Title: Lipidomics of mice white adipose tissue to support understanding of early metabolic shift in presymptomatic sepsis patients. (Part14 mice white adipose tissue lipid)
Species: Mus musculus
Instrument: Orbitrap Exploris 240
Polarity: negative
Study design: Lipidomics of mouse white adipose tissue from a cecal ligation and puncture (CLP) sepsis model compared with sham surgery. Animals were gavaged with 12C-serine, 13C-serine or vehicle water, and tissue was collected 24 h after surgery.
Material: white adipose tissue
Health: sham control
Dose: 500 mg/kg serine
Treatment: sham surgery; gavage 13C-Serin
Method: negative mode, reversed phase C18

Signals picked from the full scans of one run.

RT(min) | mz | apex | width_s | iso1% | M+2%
2.67 | 707.076 | 2.7e5 | 3 | 48 | 63
2.68 | 805.993 | 6.6e5 | 4 | 62 | 81
2.68 | 795.964 | 4.0e5 | 4 | 65 | 98
2.68 | 787.068 | 3.5e5 | 5 | 79 | 73
2.68 | 833.073 | 3.4e5 | 4 | 65 | 49
2.75 | 232.764 | 2.9e5 | 28 | - | -
2.78 | 547.092 | 3.5e5 | 4 | 33 | -
2.79 | 219.845 | 6.5e5 | 24 | - | -
2.79 | 205.840 | 5.1e5 | 24 | - | -
2.79 | 207.837 | 4.7e5 | 28 | - | -
2.79 | 341.049 | 2.4e5 | 25 | 18 | -
2.80 | 680.057 | 1.4e6 | 5 | 54 | 34
2.80 | 660.000 | 1.4e6 | 5 | 51 | 103
2.80 | 663.995 | 5.1e5 | 5 | 36 | 19
2.80 | 445.085 | 2.4e5 | 5 | 35 | 27
2.81 | 221.842 | 4.3e5 | 24 | - | -
2.81 | 493.242 | 2.1e5 | 26 | - | -
2.85 | 729.995 | 2.2e5 | 3 | - | -
2.88 | 748.043 | 1.6e6 | 9 | 41 | -
2.88 | 757.028 | 4.0e5 | 8 | - | -
2.89 | 769.995 | 8.7e5 | 8 | 58 | 106
2.89 | 794.030 | 7.5e5 | 9 | - | -
2.89 | 804.058 | 6.0e5 | 8 | 56 | 56
2.89 | 699.049 | 4.9e5 | 7 | - | -
2.89 | 769.129 | 3.5e5 | 7 | - | -
2.89 | 747.116 | 3.2e5 | 3 | - | -
2.89 | 502.860 | 2.4e5 | 3 | - | -
2.90 | 773.990 | 6.6e5 | 8 | 31 | -
2.90 | 1315.198 | 5.8e5 | 6 | - | -
2.90 | 758.073 | 4.8e5 | 8 | - | -
2.90 | 812.033 | 3.0e5 | 8 | - | -
2.90 | 776.105 | 2.6e5 | 3 | - | -
2.91 | 1278.221 | 9.0e5 | 6 | 63 | -
2.91 | 796.027 | 6.3e5 | 8 | 56 | -
2.91 | 710.079 | 5.8e5 | 5 | - | -
2.91 | 201.071 | 5.7e5 | 6 | - | -
2.91 | 738.081 | 5.0e5 | 6 | 70 | -
2.91 | 793.110 | 4.0e5 | 8 | - | -
2.91 | 760.024 | 3.3e5 | 6 | - | -
2.91 | 884.032 | 3.3e5 | 5 | - | -
2.92 | 225.025 | 2.1e6 | 5 | - | -
2.92 | 433.103 | 1.3e6 | 5 | 45 | -
2.92 | 680.158 | 9.7e5 | 5 | - | -
2.92 | 315.057 | 7.9e5 | 4 | - | -
2.92 | 227.492 | 4.3e5 | 6 | - | -
2.92 | 823.063 | 4.0e5 | 6 | - | -
2.92 | 758.027 | 2.5e5 | 8 | - | -
2.93 | 635.150 | 1.9e6 | 5 | 56 | 49
2.93 | 317.071 | 1.4e6 | 5 | - | -
2.93 | 739.013 | 1.2e6 | 9 | 55 | -
2.93 | 359.083 | 8.2e5 | 5 | - | -
2.93 | 730.119 | 6.9e5 | 8 | - | -
2.93 | 775.105 | 6.8e5 | 8 | - | -
2.93 | 285.065 | 6.4e5 | 4 | - | -
2.93 | 731.067 | 5.9e5 | 5 | - | -
2.93 | 732.066 | 5.3e5 | 5 | - | -
2.93 | 672.149 | 5.0e5 | 5 | - | -
2.93 | 1271.230 | 4.8e5 | 6 | - | -
2.93 | 733.064 | 4.7e5 | 5 | 68 | -
2.93 | 685.153 | 4.3e5 | 6 | - | -
2.93 | 357.085 | 4.1e5 | 5 | - | -
2.93 | 733.024 | 3.4e5 | 6 | - | -
2.93 | 653.160 | 3.3e5 | 5 | - | -
2.93 | 701.045 | 3.0e5 | 6 | - | -
2.93 | 690.138 | 2.9e5 | 8 | - | -
2.94 | 224.027 | 2.4e6 | 5 | - | -
2.94 | 709.078 | 9.7e5 | 6 | - | -
2.94 | 581.140 | 8.8e5 | 5 | - | -
2.94 | 203.074 | 8.3e5 | 6 | - | -
2.94 | 521.082 | 7.9e5 | 12 | - | -
2.94 | 634.154 | 5.7e5 | 5 | - | -
2.94 | 732.024 | 4.1e5 | 8 | - | -
2.94 | 689.137 | 4.0e5 | 6 | - | -
2.94 | 711.074 | 3.6e5 | 12 | - | -
2.94 | 508.876 | 2.8e5 | 10 | - | -
2.96 | 822.064 | 5.0e5 | 6 | - | -
2.96 | 699.124 | 4.7e5 | 8 | 57 | -
2.97 | 795.030 | 5.0e5 | 9 | - | -
2.97 | 742.052 | 4.9e5 | 4 | 52 | -
2.97 | 1270.230 | 3.2e5 | 3 | - | -
2.98 | 729.119 | 1.6e6 | 8 | - | -
2.98 | 748.115 | 7.0e5 | 6 | - | -
2.98 | 777.105 | 3.1e5 | 3 | - | -
2.98 | 750.041 | 2.9e5 | 4 | - | -
2.99 | 697.127 | 3.2e5 | 3 | - | -
2.99 | 752.081 | 2.9e5 | 3 | - | -
3.00 | 729.995 | 3.3e5 | 3 | - | -
3.00 | 992.421 | 2.8e5 | 3 | - | -
3.01 | 655.068 | 1.1e6 | 7 | 66 | 42
3.01 | 954.281 | 9.7e5 | 4 | 89 | 90
3.01 | 520.139 | 9.2e5 | 3 | - | -
3.01 | 518.143 | 8.4e5 | 3 | - | -
3.01 | 964.310 | 7.5e5 | 3 | 68 | 67
3.01 | 935.356 | 4.3e5 | 5 | 82 | 63
3.01 | 632.078 | 4.1e5 | 8 | - | -
3.01 | 749.115 | 3.9e5 | 6 | - | -
3.01 | 505.172 | 3.9e5 | 2 | - | -
3.01 | 633.076 | 3.6e5 | 8 | 57 | -
3.01 | 522.137 | 2.8e5 | 3 | - | -
3.01 | 570.211 | 2.3e5 | 4 | - | -
3.02 | 502.223 | 1.6e6 | 3 | 25 | -
3.02 | 473.270 | 1.0e6 | 3 | 26 | -
3.02 | 631.078 | 5.7e5 | 8 | - | -
3.02 | 445.275 | 4.9e5 | 3 | - | -
3.02 | 486.159 | 4.9e5 | 3 | - | -
3.02 | 701.074 | 2.4e5 | 5 | - | -
3.02 | 480.170 | 2.2e5 | 3 | - | -
3.03 | 505.051 | 1.8e6 | 5 | 44 | 30
3.03 | 791.123 | 9.7e5 | 4 | 67 | 50
3.03 | 421.226 | 7.0e5 | 5 | - | -
3.03 | 374.132 | 6.2e5 | 5 | 21 | 25
3.03 | 219.845 | 4.4e5 | 6 | - | -
3.03 | 393.278 | 3.1e5 | 3 | - | -
3.03 | 265.148 | 2.7e5 | 5 | - | -
3.03 | 221.842 | 2.6e5 | 6 | - | -
3.03 | 282.995 | 2.3e5 | 5 | - | -
3.03 | 1145.591 | 2.3e5 | 4 | 93 | -
3.03 | 277.184 | 2.2e5 | 6 | - | -
3.04 | 416.074 | 2.4e6 | 5 | 18 | 95
3.04 | 206.973 | 2.0e6 | 14 | 6 | -
3.04 | 426.103 | 1.2e6 | 4 | 19 | 65
3.04 | 431.032 | 7.9e5 | 5 | 35 | 22
3.04 | 420.068 | 7.6e5 | 5 | 17 | -
3.04 | 594.395 | 5.5e5 | 4 | 47 | -
3.04 | 476.085 | 5.1e5 | 4 | 19 | 58
3.04 | 440.155 | 5.0e5 | 4 | - | -
3.04 | 255.233 | 4.0e5 | 4 | - | -
3.04 | 221.889 | 3.5e5 | 4 | - | -
3.04 | 219.892 | 3.4e5 | 5 | - | -
3.04 | 221.025 | 3.3e5 | 8 | - | -
3.04 | 229.921 | 3.1e5 | 4 | - | -
3.04 | 442.151 | 2.9e5 | 3 | - | -
3.04 | 467.190 | 2.9e5 | 4 | - | -
3.04 | 446.161 | 2.9e5 | 4 | - | -
3.04 | 636.337 | 2.7e5 | 4 | - | -
3.04 | 217.865 | 2.7e5 | 4 | - | -
3.04 | 225.897 | 2.3e5 | 8 | - | -
3.05 | 299.026 | 9.0e5 | 5 | - | -
3.05 | 355.158 | 6.9e5 | 5 | 37 | -
3.05 | 417.207 | 4.6e5 | 4 | - | -
3.05 | 215.868 | 3.4e5 | 6 | - | -
3.05 | 436.132 | 3.0e5 | 3 | - | -
3.05 | 239.949 | 2.8e5 | 5 | - | -
3.06 | 384.161 | 4.4e5 | 6 | 22 | -
3.06 | 523.061 | 2.8e5 | 8 | 47 | -
3.06 | 205.840 | 2.2e5 | 6 | - | -
3.07 | 659.026 | 2.5e5 | 5 | 55 | -
3.09 | 736.016 | 1.7e6 | 3 | 53 | 45
3.09 | 734.019 | 1.6e6 | 3 | - | -
3.09 | 709.095 | 3.5e5 | 3 | 52 | -
3.09 | 729.995 | 3.0e5 | 3 | 51 | 87
3.09 | 729.118 | 2.6e5 | 3 | - | -
3.09 | 210.950 | 2.6e5 | 8 | - | -
3.09 | 256.955 | 2.2e5 | 9 | - | -
3.09 | 680.057 | 2.2e5 | 3 | - | -
3.11 | 518.142 | 2.3e6 | 3 | 22 | 87
3.11 | 522.136 | 6.5e5 | 3 | - | -
3.11 | 571.111 | 3.9e5 | 3 | 39 | 64
3.12 | 701.073 | 3.8e5 | 5 | 70 | 40
3.12 | 225.008 | 2.4e5 | 11 | - | -
3.13 | 700.168 | 3.6e5 | 7 | 34 | -
3.14 | 717.105 | 1.8e6 | 5 | 58 | 55
3.14 | 337.205 | 2.7e5 | 3 | - | -
3.14 | 762.425 | 2.3e5 | 3 | - | -
3.15 | 339.200 | 2.3e6 | 5 | 24 | -
3.15 | 502.223 | 2.2e6 | 5 | 28 | 7
3.15 | 421.226 | 2.0e6 | 5 | 26 | -
3.15 | 297.153 | 1.9e6 | 4 | 20 | -
3.15 | 791.583 | 1.7e6 | 3 | 48 | 13
3.15 | 265.148 | 1.1e6 | 5 | 17 | -
3.15 | 277.184 | 9.6e5 | 4 | 13 | -
3.15 | 457.226 | 8.3e5 | 4 | 25 | -
3.15 | 249.978 | 7.5e5 | 5 | - | -
3.15 | 293.179 | 6.3e5 | 5 | - | -
3.15 | 403.306 | 5.9e5 | 3 | 30 | -
3.15 | 472.176 | 5.4e5 | 5 | 24 | -
3.15 | 790.586 | 5.4e5 | 3 | - | -
3.15 | 1470.181 | 5.2e5 | 3 | 78 | 48
3.15 | 843.489 | 5.0e5 | 3 | 58 | 54
3.15 | 305.216 | 4.8e5 | 5 | - | -
3.15 | 523.252 | 4.8e5 | 4 | 31 | -
3.15 | 772.453 | 4.7e5 | 4 | 59 | -
3.15 | 445.275 | 4.5e5 | 5 | - | -
3.15 | 639.556 | 4.1e5 | 3 | - | -
3.15 | 780.521 | 3.8e5 | 3 | - | -
3.15 | 840.489 | 3.7e5 | 3 | - | -
3.15 | 609.151 | 3.6e5 | 5 | 24 | -
3.15 | 353.200 | 3.2e5 | 5 | - | -
3.15 | 248.900 | 3.2e5 | 6 | - | -
3.15 | 541.164 | 3.1e5 | 5 | 25 | -
3.15 | 837.490 | 2.6e5 | 3 | - | -
3.15 | 397.226 | 2.3e5 | 3 | - | -
3.15 | 508.282 | 2.2e5 | 3 | - | -
3.15 | 868.431 | 2.2e5 | 5 | - | -
3.16 | 731.065 | 1.8e6 | 5 | 69 | 51
3.16 | 291.200 | 8.5e5 | 5 | 12 | -
3.16 | 570.210 | 7.2e5 | 5 | 31 | -
3.16 | 381.174 | 7.0e5 | 5 | 35 | -
3.16 | 242.943 | 6.7e5 | 14 | - | -
3.16 | 235.926 | 6.0e5 | 8 | - | -
3.16 | 288.936 | 5.3e5 | 8 | 20 | -
3.16 | 632.181 | 5.3e5 | 6 | 26 | -
3.16 | 309.174 | 5.0e5 | 5 | 20 | -
3.16 | 842.490 | 4.8e5 | 3 | - | -
3.16 | 447.063 | 4.7e5 | 13 | 32 | 31
3.16 | 841.489 | 4.3e5 | 3 | - | -
3.16 | 739.566 | 3.9e5 | 4 | 43 | -
3.16 | 541.257 | 3.6e5 | 6 | - | -
3.16 | 310.931 | 3.6e5 | 7 | - | -
3.16 | 677.138 | 3.4e5 | 5 | 37 | -
3.16 | 738.473 | 3.3e5 | 4 | 74 | -
3.16 | 320.886 | 3.3e5 | 6 | - | -
3.16 | 803.105 | 3.1e5 | 4 | 78 | 69
3.16 | 936.419 | 2.8e5 | 4 | 45 | -
3.16 | 781.555 | 2.7e5 | 4 | 43 | -
3.16 | 1081.904 | 2.7e5 | 3 | 77 | -
3.16 | 231.932 | 2.4e5 | 5 | - | -
3.16 | 429.179 | 2.2e5 | 4 | - | -
3.16 | 839.488 | 2.1e5 | 3 | - | -
3.16 | 1469.183 | 2.1e5 | 3 | - | -
3.16 | 706.186 | 2.1e5 | 5 | - | -
3.17 | 808.573 | 1.0e6 | 5 | 44 | 13
3.17 | 821.115 | 5.8e5 | 4 | 72 | 64
3.17 | 440.888 | 4.6e5 | 7 | - | -
3.17 | 625.166 | 4.4e5 | 3 | 48 | -
3.17 | 378.918 | 3.6e5 | 5 | - | -
3.17 | 709.520 | 2.8e5 | 5 | - | -
3.17 | 417.071 | 2.8e5 | 3 | - | -
3.17 | 443.223 | 2.5e5 | 5 | - | -
3.17 | 457.297 | 2.2e5 | 8 | 40 | -
3.17 | 343.994 | 2.1e5 | 6 | - | -
3.18 | 597.078 | 1.8e6 | 4 | 52 | 33
3.18 | 299.026 | 1.5e6 | 6 | - | -
3.18 | 371.065 | 1.3e6 | 7 | 29 | 20
3.18 | 777.072 | 4.3e5 | 3 | 57 | -
3.18 | 581.048 | 4.3e5 | 4 | 47 | -
3.18 | 807.575 | 2.7e5 | 5 | - | -
3.18 | 859.459 | 2.7e5 | 3 | 70 | -
3.19 | 492.194 | 1.2e6 | 6 | 30 | 33
3.19 | 442.090 | 9.7e5 | 4 | 20 | 105
3.19 | 519.104 | 5.8e5 | 4 | 45 | -
3.19 | 486.159 | 4.7e5 | 3 | - | -
3.19 | 669.120 | 4.2e5 | 5 | - | -
3.19 | 452.119 | 3.5e5 | 3 | - | -
3.19 | 300.026 | 3.1e5 | 5 | - | -
3.19 | 357.013 | 3.1e5 | 8 | - | -
3.19 | 857.462 | 2.6e5 | 6 | - | -
3.19 | 215.868 | 2.2e5 | 3 | - | -
3.20 | 518.142 | 1.6e6 | 4 | 24 | 100
3.20 | 631.078 | 5.1e5 | 3 | - | -
3.20 | 881.082 | 2.8e5 | 4 | 88 | 97
3.20 | 480.170 | 2.7e5 | 5 | - | -
3.20 | 707.076 | 2.6e5 | 3 | 63 | -
3.20 | 219.846 | 2.5e5 | 3 | - | -
3.20 | 502.101 | 2.4e5 | 3 | - | -
3.21 | 785.092 | 6.3e5 | 3 | 48 | -
3.21 | 522.135 | 5.1e5 | 5 | - | -
3.23 | 665.137 | 1.6e6 | 3 | - | -
3.23 | 684.059 | 1.1e6 | 5 | - | -
3.23 | 757.075 | 4.7e5 | 3 | - | -
3.24 | 675.129 | 2.2e6 | 3 | 51 | 27
3.24 | 676.027 | 5.8e5 | 6 | - | -
3.25 | 463.095 | 1.6e6 | 4 | 37 | 21
3.25 | 593.122 | 1.3e6 | 4 | 52 | 38
3.25 | 1277.188 | 9.9e5 | 3 | 103 | -
3.25 | 589.070 | 9.8e5 | 4 | 42 | -
3.25 | 699.107 | 7.0e5 | 3 | - | -
3.25 | 670.118 | 6.0e5 | 5 | - | -
3.25 | 1276.189 | 5.5e5 | 3 | - | -
3.25 | 227.493 | 3.3e5 | 5 | - | -
3.25 | 638.130 | 3.0e5 | 2 | - | -
3.26 | 1200.188 | 1.6e6 | 3 | 82 | 77
3.26 | 598.130 | 1.3e6 | 5 | 51 | 44
3.26 | 201.071 | 3.8e5 | 5 | - | -
3.26 | 906.278 | 2.4e5 | 5 | - | -
3.27 | 461.116 | 1.5e6 | 26 | - | -
3.27 | 491.090 | 1.2e6 | 4 | 48 | 26
3.27 | 683.006 | 5.9e5 | 3 | - | -
3.27 | 625.031 | 5.5e5 | 4 | - | -
3.27 | 203.074 | 4.3e5 | 6 | - | -
3.27 | 887.352 | 3.5e5 | 4 | - | -
3.27 | 685.002 | 3.5e5 | 4 | - | -
3.27 | 635.132 | 3.4e5 | 3 | - | -
3.27 | 687.017 | 2.9e5 | 4 | - | -
3.28 | 607.137 | 1.4e6 | 4 | 48 | 45
3.28 | 668.032 | 1.2e6 | 4 | 46 | -
3.28 | 720.010 | 7.6e5 | 5 | 65 | 50
3.28 | 848.058 | 6.2e5 | 5 | - | -
3.28 | 730.039 | 5.3e5 | 4 | - | -
3.28 | 693.035 | 4.8e5 | 4 | - | -
3.28 | 463.113 | 4.0e5 | 5 | - | -
3.28 | 625.105 | 2.7e5 | 5 | - | -
3.28 | 657.105 | 2.5e5 | 3 | - | -
3.28 | 627.027 | 2.4e5 | 3 | - | -
3.29 | 649.130 | 1.2e6 | 3 | - | -
3.29 | 650.132 | 8.7e5 | 3 | - | -
3.29 | 1199.206 | 6.2e5 | 5 | - | -
3.29 | 678.061 | 5.2e5 | 5 | 68 | -
3.29 | 658.004 | 5.2e5 | 3 | - | -
3.29 | 1198.205 | 5.0e5 | 4 | - | -
3.29 | 850.058 | 4.7e5 | 6 | 41 | -
3.29 | 697.046 | 3.3e5 | 4 | - | -
3.29 | 240.059 | 2.4e5 | 5 | - | -
3.30 | 734.018 | 1.7e6 | 7 | 68 | 100
3.30 | 738.014 | 9.2e5 | 4 | 31 | 28
3.30 | 748.044 | 7.2e5 | 5 | 44 | -
3.30 | 880.010 | 4.5e5 | 2 | 44 | 56
3.30 | 645.130 | 4.3e5 | 7 | - | -
3.30 | 646.131 | 3.8e5 | 3 | - | -
3.30 | 871.980 | 2.9e5 | 2 | - | -
3.31 | 297.047 | 1.3e6 | 6 | 24 | -
3.31 | 745.117 | 1.2e6 | 4 | 65 | 55
3.31 | 754.075 | 1.1e6 | 6 | 53 | 51
3.31 | 655.068 | 6.0e5 | 4 | 61 | 48
3.32 | 207.837 | 3.2e5 | 9 | - | -
3.32 | 493.242 | 2.2e5 | 8 | - | -
3.33 | 821.115 | 1.9e6 | 3 | 83 | 61
3.33 | 206.973 | 1.6e6 | 10 | - | -
3.33 | 803.105 | 9.9e5 | 4 | - | -
3.33 | 935.108 | 9.6e5 | 5 | 68 | 69
3.33 | 804.105 | 8.3e5 | 4 | - | -
3.33 | 805.106 | 7.5e5 | 3 | 39 | 21
3.33 | 956.009 | 5.6e5 | 5 | 76 | 104
3.33 | 219.845 | 5.0e5 | 8 | - | -
3.33 | 947.978 | 4.0e5 | 4 | 51 | 51
3.33 | 859.089 | 3.9e5 | 5 | 59 | 55
3.33 | 857.093 | 3.8e5 | 3 | - | -
3.33 | 938.092 | 3.8e5 | 5 | - | -
3.33 | 939.084 | 3.6e5 | 5 | 42 | -
3.33 | 966.038 | 3.5e5 | 3 | 90 | 74
3.33 | 221.842 | 3.5e5 | 8 | - | -
3.33 | 858.089 | 3.5e5 | 7 | - | -
3.33 | 205.840 | 3.4e5 | 7 | - | -
3.33 | 884.113 | 2.9e5 | 5 | 70 | 51
3.33 | 777.071 | 2.8e5 | 3 | - | -
3.33 | 505.051 | 2.7e5 | 4 | - | -
3.34 | 757.075 | 4.4e5 | 3 | 47 | 50
3.34 | 256.955 | 3.9e5 | 9 | - | -
3.34 | 945.981 | 3.0e5 | 5 | 76 | -
3.34 | 215.868 | 2.6e5 | 7 | - | -
3.34 | 221.025 | 2.2e5 | 8 | - | -
3.36 | 785.092 | 2.1e6 | 3 | 65 | -
3.36 | 797.961 | 1.7e6 | 4 | 53 | 43
3.36 | 795.964 | 1.5e6 | 4 | 69 | -
3.36 | 805.992 | 1.4e6 | 4 | 70 | 82
3.36 | 787.070 | 1.3e6 | 3 | 76 | 63
3.36 | 707.076 | 1.0e6 | 3 | 51 | 76
3.36 | 734.097 | 4.7e5 | 3 | 52 | 49
3.36 | 816.020 | 4.2e5 | 4 | 68 | 74
3.36 | 833.938 | 4.0e5 | 3 | 47 | 57
3.36 | 697.108 | 3.9e5 | 4 | 58 | -
3.36 | 833.072 | 3.8e5 | 4 | - | -
3.36 | 834.074 | 3.6e5 | 3 | 57 | -
3.36 | 843.967 | 3.4e5 | 4 | 56 | 47
3.36 | 706.004 | 3.0e5 | 4 | 51 | 83
3.36 | 841.969 | 2.9e5 | 4 | 72 | -
3.36 | 691.971 | 2.9e5 | 3 | 48 | 37
3.36 | 711.071 | 2.8e5 | 4 | 44 | -
3.36 | 1397.118 | 2.7e5 | 3 | - | -
3.36 | 689.974 | 2.6e5 | 5 | 48 | -
3.36 | 700.000 | 2.3e5 | 5 | - | -
3.36 | 831.940 | 2.2e5 | 3 | 69 | -
3.36 | 716.033 | 2.1e5 | 5 | 63 | 92
3.37 | 681.084 | 2.3e5 | 3 | - | -
3.38 | 1338.152 | 2.4e5 | 3 | 65 | -
3.40 | 773.971 | 2.9e5 | 8 | - | -
3.40 | 775.968 | 2.2e5 | 3 | - | -
3.41 | 640.036 | 1.1e6 | 3 | 51 | 58
3.41 | 630.007 | 9.4e5 | 3 | 46 | 102
3.42 | 621.111 | 1.7e6 | 3 | 45 | 35
3.42 | 650.064 | 4.2e5 | 3 | - | -
3.42 | 634.002 | 2.9e5 | 3 | - | -
3.43 | 745.048 | 1.6e6 | 3 | - | -
3.43 | 754.076 | 1.1e6 | 4 | 74 | -
3.43 | 645.131 | 4.0e5 | 6 | - | -
3.44 | 297.047 | 1.5e6 | 4 | 24 | 13
3.44 | 373.045 | 5.5e5 | 4 | - | -
3.44 | 703.026 | 3.9e5 | 5 | 64 | -
3.45 | 639.127 | 1.7e6 | 3 | 57 | -
3.45 | 1223.272 | 1.3e6 | 3 | - | -
3.45 | 1274.199 | 1.0e6 | 5 | 96 | -
3.45 | 701.028 | 6.5e5 | 4 | - | -
3.45 | 752.020 | 4.7e5 | 5 | - | -
3.45 | 807.155 | 4.4e5 | 3 | - | -
3.45 | 771.112 | 4.1e5 | 5 | - | -
3.45 | 1248.232 | 4.0e5 | 3 | - | -
3.45 | 670.117 | 3.9e5 | 7 | - | -
3.45 | 825.043 | 3.7e5 | 5 | 66 | -
3.45 | 1314.160 | 3.5e5 | 5 | - | -
3.45 | 772.111 | 3.5e5 | 5 | - | -
3.45 | 694.055 | 3.4e5 | 3 | - | -
3.45 | 651.040 | 3.0e5 | 4 | - | -
3.45 | 777.084 | 2.9e5 | 5 | - | -
3.45 | 700.106 | 2.6e5 | 5 | - | -
3.45 | 1247.229 | 2.5e5 | 3 | - | -
3.46 | 717.105 | 2.3e6 | 3 | 63 | 49
3.46 | 589.070 | 2.2e6 | 3 | 45 | 36
3.46 | 743.139 | 1.7e6 | 3 | 56 | 44
3.46 | 1224.273 | 1.7e6 | 3 | 99 | 70
3.46 | 203.087 | 1.4e6 | 5 | - | -
